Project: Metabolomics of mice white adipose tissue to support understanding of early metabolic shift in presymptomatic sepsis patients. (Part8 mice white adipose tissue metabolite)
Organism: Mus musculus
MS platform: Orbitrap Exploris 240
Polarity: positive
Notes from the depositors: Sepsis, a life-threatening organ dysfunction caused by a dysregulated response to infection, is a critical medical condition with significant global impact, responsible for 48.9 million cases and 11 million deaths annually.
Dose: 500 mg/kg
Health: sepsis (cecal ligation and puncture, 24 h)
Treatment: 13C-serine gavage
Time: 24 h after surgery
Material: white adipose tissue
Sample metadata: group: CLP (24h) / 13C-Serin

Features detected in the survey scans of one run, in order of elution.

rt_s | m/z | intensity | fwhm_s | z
318 | 359.240 | 7.9e5 | 5 | 1
318 | 260.197 | 5.7e5 | 3 | -
318 | 462.269 | 3.2e5 | 4 | 2
318 | 532.349 | 2.1e5 | 3 | 3
318 | 346.197 | 1.0e6 | 3 | -
318 | 333.192 | 5.0e5 | 3 | -
318 | 245.100 | 4.0e5 | 6 | -
318 | 443.732 | 3.4e5 | 3 | -
318 | 240.102 | 3.4e5 | 3 | -
318 | 374.200 | 2.4e5 | 3 | -
319 | 235.111 | 1.1e6 | 3 | -
319 | 387.272 | 4.8e5 | 3 | -
319 | 229.663 | 3.3e5 | 3 | -
319 | 516.752 | 1.9e5 | 3 | -
320 | 375.239 | 8.2e5 | 3 | -
320 | 488.283 | 7.7e5 | 3 | -
320 | 239.137 | 5.1e5 | 3 | -
320 | 361.245 | 3.1e5 | 3 | -
320 | 367.150 | 2.8e5 | 3 | -
320 | 376.172 | 2.2e5 | 4 | -
320 | 419.002 | 1.1e6 | 3 | 2
320 | 192.138 | 1.0e6 | 5 | 1
320 | 419.253 | 9.7e5 | 3 | -
320 | 576.307 | 5.5e5 | 3 | 3
320 | 450.246 | 4.0e5 | 3 | -
320 | 323.039 | 3.3e5 | 3 | -
320 | 575.971 | 2.9e5 | 3 | -
320 | 459.753 | 2.9e5 | 7 | 2
320 | 133.050 | 2.6e5 | 3 | -
320 | 430.277 | 2.4e5 | 2 | -
320 | 734.901 | 2.4e5 | 6 | -
320 | 283.164 | 2.3e5 | 3 | -
320 | 348.177 | 1.8e5 | 5 | -
321 | 836.997 | 1.6e6 | 3 | 2
321 | 362.086 | 1.5e6 | 3 | 1
321 | 608.706 | 1.2e6 | 3 | 3
321 | 359.229 | 8.8e5 | 3 | -
321 | 480.282 | 7.1e5 | 3 | 1
321 | 474.249 | 5.6e5 | 3 | -
321 | 476.265 | 5.5e5 | 3 | -
321 | 297.108 | 4.0e5 | 3 | -
321 | 345.225 | 3.9e5 | 3 | -
321 | 808.486 | 3.9e5 | 3 | 2
321 | 434.730 | 3.6e5 | 3 | -
321 | 292.169 | 3.0e5 | 2 | -
321 | 630.011 | 2.5e5 | 5 | -
321 | 602.350 | 2.5e5 | 3 | -
321 | 518.265 | 2.3e5 | 3 | -
321 | 864.456 | 2.3e5 | 3 | -
321 | 630.107 | 2.0e5 | 5 | -
321 | 375.188 | 1.6e5 | 3 | -
321 | 696.380 | 1.6e5 | 4 | -
322 | 136.062 | 1.2e6 | 4 | -
322 | 215.139 | 8.8e5 | 6 | 1
322 | 389.251 | 7.9e5 | 4 | -
322 | 368.073 | 7.4e5 | 3 | -
322 | 311.124 | 6.8e5 | 3 | -
322 | 446.016 | 6.7e5 | 3 | -
322 | 470.309 | 6.0e5 | 2 | -
322 | 112.999 | 5.5e5 | 3 | -
322 | 292.133 | 5.1e5 | 3 | -
322 | 293.113 | 4.8e5 | 3 | -
322 | 69.034 | 3.8e5 | 3 | -
322 | 445.195 | 3.6e5 | 3 | -
322 | 113.002 | 3.5e5 | 3 | -
322 | 171.113 | 3.1e5 | 3 | -
322 | 301.679 | 3.1e5 | 4 | -
322 | 397.219 | 2.5e5 | 3 | -
322 | 445.007 | 2.4e5 | 3 | -
322 | 661.661 | 2.4e5 | 3 | -
322 | 417.199 | 2.4e5 | 3 | -
322 | 679.313 | 2.2e5 | 5 | -
322 | 368.181 | 2.1e5 | 4 | -
322 | 543.999 | 1.9e5 | 5 | -
322 | 375.260 | 1.8e5 | 3 | -
322 | 759.232 | 1.6e5 | 3 | -
322 | 567.005 | 9.9e5 | 3 | 3
322 | 235.658 | 7.5e5 | 3 | -
322 | 563.005 | 5.9e5 | 3 | 3
322 | 352.198 | 5.7e5 | 2 | -
322 | 294.689 | 5.6e5 | 3 | -
322 | 290.171 | 4.6e5 | 3 | -
322 | 616.291 | 4.2e5 | 3 | 2
322 | 201.123 | 4.1e5 | 3 | -
322 | 389.238 | 3.7e5 | 3 | -
322 | 279.134 | 3.5e5 | 3 | -
322 | 322.143 | 2.6e5 | 3 | -
322 | 264.652 | 2.4e5 | 3 | -
322 | 397.748 | 2.3e5 | 3 | -
322 | 425.757 | 2.2e5 | 3 | -
322 | 679.420 | 2.1e5 | 6 | -
323 | 416.262 | 7.5e5 | 3 | -
323 | 577.280 | 6.2e5 | 3 | 2
323 | 276.108 | 2.2e5 | 9 | -
323 | 536.558 | 1.9e5 | 3 | -
323 | 222.143 | 1.7e5 | 3 | -
324 | 303.145 | 1.4e6 | 3 | 1
324 | 624.711 | 7.6e5 | 3 | 3
324 | 220.146 | 4.7e5 | 3 | -
324 | 488.247 | 4.1e5 | 3 | -
324 | 469.036 | 3.0e5 | 3 | -
324 | 468.785 | 2.6e5 | 3 | -
324 | 250.144 | 2.5e5 | 7 | -
324 | 730.853 | 2.3e5 | 3 | -
324 | 714.740 | 1.8e5 | 3 | 3
324 | 294.181 | 1.5e6 | 3 | 1
324 | 519.260 | 9.4e5 | 3 | 1
324 | 375.235 | 8.6e5 | 3 | -
324 | 397.172 | 6.0e5 | 3 | -
324 | 98.175 | 5.2e5 | 3 | -
324 | 459.252 | 4.2e5 | 3 | -
324 | 150.055 | 2.9e5 | 3 | -
324 | 101.060 | 2.3e5 | 5 | -
325 | 474.267 | 8.6e5 | 3 | -
325 | 411.745 | 3.8e5 | 3 | -
325 | 490.764 | 2.5e5 | 3 | 2
325 | 189.073 | 2.3e5 | 12 | -
325 | 359.265 | 2.1e5 | 3 | -
325 | 514.280 | 1.6e5 | 3 | 3
326 | 403.267 | 5.0e5 | 3 | -
326 | 404.214 | 1.9e5 | 3 | -
326 | 113.000 | 1.4e6 | 3 | -
326 | 127.050 | 8.9e5 | 3 | -
326 | 359.062 | 7.5e5 | 2 | -
326 | 144.065 | 4.8e5 | 3 | -
326 | 452.251 | 4.4e5 | 3 | -
326 | 99.044 | 2.9e5 | 4 | -
326 | 466.775 | 2.9e5 | 3 | -
326 | 533.978 | 2.6e5 | 3 | 3
326 | 372.703 | 2.2e5 | 2 | 2
326 | 290.117 | 1.8e5 | 3 | -
327 | 354.106 | 1.0e6 | 3 | -
327 | 235.111 | 9.6e5 | 3 | -
327 | 309.161 | 7.4e5 | 3 | -
327 | 298.115 | 7.0e5 | 3 | -
327 | 239.043 | 4.2e5 | 3 | -
327 | 393.250 | 4.0e5 | 3 | -
327 | 167.081 | 3.0e5 | 3 | -
328 | 88.112 | 1.3e6 | 3 | -
328 | 274.091 | 7.3e5 | 3 | -
328 | 443.280 | 6.7e5 | 3 | -
328 | 457.762 | 6.4e5 | 3 | 2
328 | 318.202 | 4.8e5 | 3 | -
328 | 116.071 | 4.8e5 | 4 | -
328 | 430.217 | 4.2e5 | 3 | 2
328 | 615.037 | 3.1e5 | 3 | 3
328 | 338.171 | 2.9e5 | 3 | -
328 | 296.116 | 2.4e5 | 3 | -
328 | 137.059 | 2.1e5 | 3 | -
328 | 390.187 | 2.0e5 | 3 | -
328 | 71.086 | 2.0e5 | 3 | -
328 | 401.203 | 1.7e5 | 3 | -
328 | 451.266 | 1.6e5 | 3 | -
328 | 281.113 | 1.1e6 | 3 | -
328 | 288.203 | 7.2e5 | 3 | -
328 | 138.128 | 6.8e5 | 4 | -
328 | 429.734 | 3.7e5 | 3 | 2
328 | 391.237 | 3.5e5 | 3 | -
328 | 330.185 | 2.8e5 | 3 | -
328 | 359.229 | 2.2e5 | 2 | -
328 | 699.391 | 2.1e5 | 3 | -
329 | 691.689 | 1.2e6 | 3 | -
329 | 522.651 | 9.1e5 | 3 | 3
329 | 806.635 | 8.8e5 | 3 | 3
329 | 691.832 | 8.8e5 | 4 | -
329 | 265.195 | 7.8e5 | 3 | -
329 | 807.136 | 7.8e5 | 4 | -
329 | 691.545 | 6.6e5 | 3 | -
329 | 361.198 | 5.3e5 | 3 | -
329 | 691.975 | 4.6e5 | 4 | -
329 | 692.118 | 4.4e5 | 4 | -
329 | 806.468 | 3.6e5 | 5 | 1
329 | 386.186 | 3.6e5 | 3 | -
329 | 551.319 | 3.4e5 | 3 | -
329 | 699.535 | 2.4e5 | 3 | -
329 | 501.376 | 2.4e5 | 3 | -
329 | 605.354 | 2.1e5 | 3 | -
329 | 529.382 | 1.8e5 | 3 | -
329 | 381.213 | 1.8e5 | 4 | -
329 | 247.129 | 1.7e5 | 3 | -
330 | 806.802 | 1.1e6 | 4 | -
330 | 340.198 | 8.4e5 | 3 | -
330 | 691.402 | 2.5e5 | 3 | -
330 | 239.149 | 2.3e5 | 3 | -
330 | 496.628 | 1.2e6 | 3 | 3
330 | 393.225 | 7.6e5 | 3 | -
330 | 252.159 | 6.5e5 | 6 | 1
330 | 433.751 | 6.0e5 | 3 | 2
330 | 310.140 | 4.3e5 | 4 | -
330 | 758.275 | 4.0e5 | 3 | -
330 | 968.161 | 3.8e5 | 5 | -
330 | 758.108 | 3.4e5 | 4 | 2
330 | 344.193 | 2.4e5 | 3 | -
330 | 809.470 | 2.3e5 | 5 | -
330 | 968.561 | 1.7e5 | 4 | -
331 | 744.438 | 1.3e6 | 3 | 2
331 | 219.134 | 9.5e5 | 3 | -
331 | 370.208 | 5.5e5 | 3 | -
331 | 967.961 | 5.5e5 | 5 | -
331 | 274.140 | 3.9e5 | 3 | -
331 | 809.137 | 3.8e5 | 3 | 2
331 | 967.760 | 3.6e5 | 5 | -
331 | 970.963 | 3.6e5 | 4 | -
331 | 970.764 | 3.5e5 | 3 | -
331 | 968.361 | 2.8e5 | 5 | -
331 | 402.235 | 2.6e5 | 2 | -
331 | 332.182 | 2.4e5 | 3 | -
331 | 692.262 | 2.4e5 | 4 | -
331 | 909.729 | 2.4e5 | 3 | -
331 | 451.230 | 2.0e5 | 3 | -
331 | 368.145 | 1.8e5 | 4 | -
331 | 693.689 | 1.6e5 | 5 | -
332 | 582.012 | 1.3e6 | 3 | 3
332 | 574.313 | 1.3e6 | 3 | -
332 | 712.236 | 1.2e6 | 3 | -
332 | 274.061 | 1.2e6 | 4 | -
332 | 664.172 | 1.1e6 | 3 | 1
332 | 746.435 | 1.1e6 | 3 | -
332 | 347.266 | 1.0e6 | 3 | -
332 | 137.087 | 1.0e6 | 3 | -
332 | 470.146 | 9.9e5 | 3 | -
332 | 401.185 | 9.9e5 | 3 | -
332 | 573.306 | 9.6e5 | 3 | -
332 | 156.104 | 9.3e5 | 3 | -
332 | 126.118 | 9.0e5 | 3 | -
332 | 303.166 | 5.5e5 | 3 | -
332 | 642.268 | 5.3e5 | 3 | -
332 | 325.148 | 4.8e5 | 3 | -
332 | 175.134 | 4.7e5 | 3 | -
332 | 402.271 | 3.7e5 | 3 | -
332 | 357.213 | 3.6e5 | 4 | -
332 | 664.249 | 3.6e5 | 3 | -
332 | 808.971 | 3.0e5 | 3 | 3
332 | 109.092 | 3.0e5 | 3 | -
332 | 909.929 | 2.9e5 | 3 | -
332 | 136.081 | 2.6e5 | 3 | -
332 | 362.192 | 2.5e5 | 3 | -
332 | 459.256 | 2.3e5 | 3 | -
332 | 563.340 | 2.3e5 | 3 | -
332 | 231.134 | 2.3e5 | 3 | -
332 | 909.528 | 2.1e5 | 3 | -
332 | 650.378 | 2.0e5 | 4 | -
332 | 599.341 | 1.9e5 | 3 | -
332 | 693.976 | 1.9e5 | 5 | -
332 | 258.089 | 1.6e5 | 3 | -
332 | 221.095 | 1.1e6 | 3 | -
332 | 485.188 | 1.1e6 | 3 | -
332 | 274.212 | 1.1e6 | 3 | -
332 | 281.053 | 1.1e6 | 3 | -
332 | 81.033 | 9.4e5 | 3 | -
332 | 117.055 | 8.4e5 | 3 | -
332 | 99.044 | 6.1e5 | 3 | -
332 | 172.124 | 3.2e5 | 2 | -
332 | 359.228 | 2.6e5 | 3 | -
332 | 69.034 | 2.2e5 | 3 | -
332 | 343.022 | 2.0e5 | 3 | -
333 | 360.214 | 1.3e6 | 3 | 2
333 | 295.181 | 6.2e5 | 3 | -
333 | 488.283 | 2.7e5 | 3 | -
333 | 298.137 | 2.4e5 | 3 | -
333 | 530.293 | 2.2e5 | 5 | -
333 | 318.166 | 1.7e5 | 7 | -
334 | 227.139 | 7.4e5 | 3 | -
334 | 171.113 | 6.3e5 | 3 | -
334 | 474.303 | 6.0e5 | 3 | 1
334 | 408.177 | 6.0e5 | 2 | -
334 | 209.102 | 5.3e5 | 3 | -
334 | 276.155 | 3.8e5 | 4 | -
334 | 456.250 | 2.5e5 | 3 | -
334 | 403.230 | 2.4e5 | 3 | -
334 | 268.127 | 2.4e5 | 3 | -
334 | 231.084 | 2.1e5 | 2 | -
334 | 331.198 | 1.9e5 | 3 | -
334 | 567.289 | 1.8e5 | 3 | -
334 | 518.949 | 1.6e5 | 3 | 3
334 | 149.060 | 1.5e6 | 3 | -
334 | 421.256 | 1.2e6 | 3 | -
334 | 233.150 | 1.0e6 | 3 | -
334 | 131.049 | 8.7e5 | 3 | -
334 | 487.257 | 7.5e5 | 4 | 2
334 | 331.234 | 6.7e5 | 3 | -
334 | 385.085 | 6.5e5 | 3 | -
334 | 103.054 | 5.0e5 | 3 | -
334 | 465.209 | 3.8e5 | 3 | -
334 | 317.182 | 3.3e5 | 3 | -
334 | 301.169 | 3.2e5 | 3 | -
334 | 100.076 | 3.2e5 | 11 | -
334 | 714.237 | 2.6e5 | 4 | -
334 | 638.970 | 2.5e5 | 3 | 3
334 | 167.083 | 2.4e5 | 2 | -
334 | 107.049 | 2.1e5 | 3 | -
334 | 157.097 | 1.9e5 | 3 | -
334 | 497.260 | 1.9e5 | 3 | -
334 | 134.081 | 1.8e5 | 3 | -
334 | 393.135 | 1.7e5 | 3 | -
335 | 188.068 | 1.5e6 | 3 | -
335 | 604.331 | 1.5e6 | 3 | 3
335 | 399.193 | 1.2e6 | 3 | 2
335 | 349.154 | 1.0e6 | 3 | -
335 | 266.011 | 8.7e5 | 3 | -
335 | 538.298 | 7.6e5 | 3 | -
335 | 453.751 | 4.9e5 | 3 | -
335 | 453.500 | 4.3e5 | 3 | -
335 | 623.338 | 3.9e5 | 3 | 3
335 | 322.687 | 3.8e5 | 3 | -
335 | 584.288 | 3.2e5 | 3 | -
335 | 304.187 | 3.2e5 | 3 | -
335 | 470.248 | 2.3e5 | 3 | -
335 | 390.214 | 2.2e5 | 3 | -
335 | 208.133 | 2.1e5 | 5 | -
335 | 351.203 | 2.1e5 | 3 | -
335 | 345.213 | 2.1e5 | 3 | -
335 | 395.229 | 1.9e5 | 3 | -
335 | 405.228 | 1.8e5 | 3 | -
335 | 498.247 | 1.6e5 | 3 | -
335 | 384.772 | 8.6e5 | 3 | 2
335 | 775.446 | 7.0e5 | 3 | -
335 | 775.647 | 6.5e5 | 3 | -
335 | 373.256 | 6.4e5 | 3 | -
335 | 418.753 | 5.5e5 | 3 | -
335 | 567.659 | 5.4e5 | 3 | 3
335 | 775.848 | 5.3e5 | 3 | -
335 | 246.145 | 5.1e5 | 4 | -
335 | 306.148 | 4.8e5 | 3 | -
335 | 776.049 | 4.0e5 | 3 | -
335 | 479.225 | 4.0e5 | 3 | -
335 | 271.109 | 3.6e5 | 3 | -
335 | 150.058 | 3.5e5 | 3 | -
335 | 352.695 | 3.4e5 | 3 | -
335 | 247.111 | 3.1e5 | 17 | -
335 | 969.057 | 2.5e5 | 3 | -
336 | 555.307 | 5.3e5 | 3 | 2
336 | 361.245 | 4.8e5 | 5 | -
336 | 524.264 | 4.8e5 | 3 | 2
336 | 361.208 | 3.9e5 | 3 | -
336 | 393.250 | 3.0e5 | 3 | -
336 | 430.278 | 2.9e5 | 5 | 1
336 | 775.245 | 2.6e5 | 3 | -
336 | 515.778 | 2.3e5 | 5 | 2
336 | 136.112 | 2.2e5 | 7 | -
336 | 473.308 | 2.2e5 | 5 | -
337 | 417.246 | 5.8e5 | 3 | 1
337 | 221.170 | 4.7e5 | 3 | -
337 | 541.759 | 4.5e5 | 3 | -
337 | 300.217 | 4.1e5 | 3 | -
337 | 542.330 | 3.8e5 | 3 | 1
337 | 817.455 | 2.6e5 | 3 | 2
337 | 345.225 | 2.6e5 | 3 | -
337 | 402.214 | 2.2e5 | 3 | -
337 | 566.300 | 1.6e5 | 3 | 2
338 | 545.306 | 1.5e6 | 3 | 3
338 | 232.154 | 9.7e5 | 3 | -
338 | 288.192 | 7.8e5 | 3 | -
338 | 242.150 | 4.5e5 | 3 | -
338 | 801.051 | 3.6e5 | 3 | -
338 | 451.266 | 3.1e5 | 3 | -
338 | 213.160 | 2.2e5 | 3 | -
338 | 222.149 | 2.1e5 | 3 | -
338 | 480.257 | 9.5e5 | 3 | 1
338 | 801.251 | 5.4e5 | 3 | -
338 | 283.129 | 4.2e5 | 3 | -
338 | 801.453 | 4.0e5 | 3 | -
338 | 517.767 | 2.6e5 | 3 | -
338 | 512.289 | 2.5e5 | 3 | 3
338 | 801.653 | 2.2e5 | 3 | -
338 | 786.049 | 2.2e5 | 3 | -
338 | 157.133 | 2.0e5 | 5 | -
338 | 800.850 | 1.9e5 | 3 | -
339 | 316.212 | 1.3e6 | 3 | -
339 | 290.171 | 5.6e5 | 3 | -
339 | 530.264 | 3.9e5 | 4 | 2
339 | 494.766 | 3.8e5 | 3 | -
339 | 472.241 | 3.7e5 | 3 | -
339 | 785.847 | 3.3e5 | 3 | -
339 | 785.245 | 2.4e5 | 3 | 1
339 | 688.156 | 2.0e5 | 6 | -
339 | 312.153 | 1.8e5 | 3 | -
339 | 550.788 | 1.6e5 | 3 | 2
340 | 785.451 | 1.3e6 | 4 | -
340 | 673.390 | 6.6e5 | 4 | -
340 | 673.533 | 5.8e5 | 4 | -
340 | 275.100 | 5.5e5 | 3 | -
340 | 359.229 | 5.4e5 | 3 | -
340 | 471.259 | 5.2e5 | 3 | 2
340 | 785.119 | 4.7e5 | 3 | 1
340 | 471.510 | 4.5e5 | 3 | -
340 | 673.676 | 4.4e5 | 3 | -
340 | 136.076 | 3.8e5 | 3 | -
340 | 628.010 | 3.7e5 | 3 | 3
340 | 942.542 | 3.7e5 | 3 | -
340 | 942.142 | 3.2e5 | 3 | -
340 | 427.248 | 3.0e5 | 3 | -
340 | 619.292 | 2.5e5 | 3 | 3
340 | 673.962 | 2.1e5 | 3 | -
340 | 374.203 | 2.0e5 | 3 | -
340 | 332.182 | 1.8e5 | 2 | -
340 | 794.607 | 1.7e5 | 3 | -
340 | 396.186 | 1.6e5 | 3 | -
340 | 785.286 | 1.1e6 | 3 | 3
340 | 286.176 | 1.1e6 | 3 | -
